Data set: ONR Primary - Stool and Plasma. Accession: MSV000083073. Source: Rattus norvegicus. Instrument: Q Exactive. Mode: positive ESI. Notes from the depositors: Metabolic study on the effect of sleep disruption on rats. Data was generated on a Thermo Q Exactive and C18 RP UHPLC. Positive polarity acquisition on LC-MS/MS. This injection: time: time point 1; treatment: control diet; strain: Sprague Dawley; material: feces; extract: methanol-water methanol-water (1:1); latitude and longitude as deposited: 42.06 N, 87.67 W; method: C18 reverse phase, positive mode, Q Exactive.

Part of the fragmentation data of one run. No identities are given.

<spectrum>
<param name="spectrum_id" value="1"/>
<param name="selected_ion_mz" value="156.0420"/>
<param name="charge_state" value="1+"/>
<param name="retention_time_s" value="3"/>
<mass_to_charge>156.042 133.974 132.975 131.974 130.063 115.964 114.966 113.964 108.959 96.969 90.948 87.883 86.050 74.097 72.938 55.935 53.940</mass_to_charge>
<h>100 3 3 43 11 6 3 58 5 3 15 2 2 20 45 4 2</h>
</spectrum>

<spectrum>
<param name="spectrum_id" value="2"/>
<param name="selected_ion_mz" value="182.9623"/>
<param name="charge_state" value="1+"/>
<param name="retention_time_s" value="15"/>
<mass_to_charge>181.004 176.025 173.979 172.977 163.994 162.994 158.015 154.966 154.010 153.009 144.983 136.000 134.999 123.014 116.988 109.076 105.004 86.993 84.081 70.066</mass_to_charge>
<h>2 3 2 12 12 100 3 1 7 64 7 10 89 1 6 1 4 1 1 1</h>
</spectrum>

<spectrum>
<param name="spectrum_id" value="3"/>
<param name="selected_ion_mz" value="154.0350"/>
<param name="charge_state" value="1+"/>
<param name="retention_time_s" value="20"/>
<mass_to_charge>154.035 150.031 149.030 137.071 136.051 136.024 132.020 131.019 128.046 126.078 126.055 118.035 113.009 110.035 103.024 100.025 96.045 95.061 95.025 84.081 82.014 70.066</mass_to_charge>
<h>43 2 30 2 8 3 8 100 4 4 2 6 8 14 3 14 1 1 3 3 2 2</h>
</spectrum>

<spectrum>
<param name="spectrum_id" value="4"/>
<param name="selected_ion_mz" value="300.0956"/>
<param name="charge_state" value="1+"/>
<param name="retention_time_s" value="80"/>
<mass_to_charge>300.095 138.972 133.032 116.071 84.081 70.066</mass_to_charge>
<h>100 3 8 4 14 7</h>
</spectrum>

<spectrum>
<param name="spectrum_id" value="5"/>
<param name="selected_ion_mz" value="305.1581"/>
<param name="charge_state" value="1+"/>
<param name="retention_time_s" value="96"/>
<mass_to_charge>305.156 207.113 86.097 84.081 70.066 54.938 52.998</mass_to_charge>
<h>100 12 8 18 9 5 5</h>
</spectrum>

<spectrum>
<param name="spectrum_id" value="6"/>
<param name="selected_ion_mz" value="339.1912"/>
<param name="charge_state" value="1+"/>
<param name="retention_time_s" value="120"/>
<mass_to_charge>339.192 239.140 239.076 180.077 130.086 116.071 86.097 84.081 70.066</mass_to_charge>
<h>100 9 16 7 13 13 8 27 16</h>
</spectrum>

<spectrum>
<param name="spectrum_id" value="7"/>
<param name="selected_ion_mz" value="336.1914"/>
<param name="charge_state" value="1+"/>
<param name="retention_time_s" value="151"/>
<mass_to_charge>336.195 319.165 318.181 249.123 235.108 207.065 206.118 193.133 174.091 160.099 149.071 146.096 143.118 135.056 134.096 130.086 116.071 112.076 86.097 84.081 72.081 70.066</mass_to_charge>
<h>100 33 36 20 10 13 11 8 26 10 11 22 17 14 9 9 11 35 22 53 18 26</h>
</spectrum>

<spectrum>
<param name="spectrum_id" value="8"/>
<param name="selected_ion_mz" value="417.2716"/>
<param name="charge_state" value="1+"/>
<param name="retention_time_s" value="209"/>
<mass_to_charge>417.274 403.336 391.452 263.831 228.047 166.935 144.081 126.092 86.097 84.081 72.081 70.066 68.029 61.037</mass_to_charge>
<h>100 4 5 5 4 4 7 4 9 10 10 10 4 3</h>
</spectrum>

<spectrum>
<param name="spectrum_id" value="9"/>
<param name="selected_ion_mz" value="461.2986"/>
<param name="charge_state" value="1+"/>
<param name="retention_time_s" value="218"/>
<mass_to_charge>461.305 453.254 337.763 173.875 162.156 130.087 116.071 112.851 86.097 84.081 70.066</mass_to_charge>
<h>100 9 7 8 6 7 20 7 9 13 11</h>
</spectrum>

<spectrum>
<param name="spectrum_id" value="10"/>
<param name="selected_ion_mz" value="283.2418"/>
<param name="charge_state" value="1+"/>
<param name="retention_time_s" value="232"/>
<mass_to_charge>283.242 266.081 203.180 201.163 175.148 149.132 147.117 145.101 135.117 131.086 123.117 123.045 121.101 119.086 117.082 109.102 107.086 105.071 95.086 84.081 83.942 81.070</mass_to_charge>
<h>100 23 15 9 12 17 9 8 16 8 7 13 10 7 7 14 8 10 14 11 8 9</h>
</spectrum>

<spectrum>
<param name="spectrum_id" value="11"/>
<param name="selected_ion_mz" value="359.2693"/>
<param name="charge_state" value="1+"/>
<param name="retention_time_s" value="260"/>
<mass_to_charge>359.268 342.243 341.247 288.195 271.169 243.173 201.091 173.096 159.080 151.075 147.117 123.081 121.101 109.101 107.086 105.070 95.086 93.070 79.055 72.081 67.055 60.045</mass_to_charge>
<h>100 54 16 16 20 15 17 15 15 18 16 15 33 25 22 15 23 29 26 95 15 22</h>
</spectrum>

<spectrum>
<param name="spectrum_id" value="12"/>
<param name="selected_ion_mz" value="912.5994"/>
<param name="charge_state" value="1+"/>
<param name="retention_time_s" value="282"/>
<mass_to_charge>603.398 569.549 505.315 504.311 503.298 502.295 432.279 431.277 431.221 381.366 327.255 253.743 231.280 167.911 52.955</mass_to_charge>
<h>3 3 10 100 14 10 10 75 5 3 3 3 3 4 2</h>
</spectrum>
